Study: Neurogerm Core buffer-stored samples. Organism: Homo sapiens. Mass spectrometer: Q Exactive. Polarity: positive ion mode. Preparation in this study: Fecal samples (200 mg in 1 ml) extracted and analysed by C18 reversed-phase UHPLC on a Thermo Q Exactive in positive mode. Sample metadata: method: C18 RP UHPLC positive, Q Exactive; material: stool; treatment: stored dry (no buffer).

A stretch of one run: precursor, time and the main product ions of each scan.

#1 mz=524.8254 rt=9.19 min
Mass: 184.8889,252.8760,253.8767,320.8642,398.1424
I(rel): 100,80,6,41,3

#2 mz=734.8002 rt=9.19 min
Mass: 90.9766,105.9787,158.9642,173.8779,226.9517,362.9285,587.2203,659.5172
I(rel): 41,3,52,2,100,12,3,3

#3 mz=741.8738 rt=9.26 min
Mass: 52.0559,62.9821,90.9766,129.9875,144.8876,158.9647,226.9513,265.9626,355.9267,362.9280,395.3904
I(rel): 5,10,51,81,6,50,70,100,7,8,7

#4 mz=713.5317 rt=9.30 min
Mass: 75.9760,97.0260,140.0453,151.1108,153.0516,224.1387,302.3730,305.1718,306.3823,483.4401,529.1279,625.1876,688.9645
I(rel): 4,31,32,4,31,5,5,100,5,5,6,5,6

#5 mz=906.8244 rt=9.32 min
Mass: 90.9766,158.9642,226.9518,241.8848,311.7827,362.9271,430.9153
I(rel): 39,57,100,2,2,16,12

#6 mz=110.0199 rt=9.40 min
Mass: 69.0451,70.0654,74.9925,77.9989,83.0606,87.0041,88.0044,93.0450,96.0095,97.0096
I(rel): 12,4,2,7,2,100,15,2,12,8

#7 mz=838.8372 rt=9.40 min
Mass: 60.0194,72.8820,90.9767,158.9642,226.9518,252.1339,294.9391,348.0299,362.9274,376.9031,430.9148,598.8738,653.1202,688.1100
I(rel): 1,1,42,54,100,2,2,2,17,2,11,2,2,2

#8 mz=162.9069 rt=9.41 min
Mass: 101.0939,136.0861,139.9880
I(rel): 5,5,100

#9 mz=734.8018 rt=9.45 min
Mass: 70.0552,90.9767,91.9309,120.9411,136.9761,158.9643,226.9518,362.9255
I(rel): 3,55,3,3,3,63,100,4
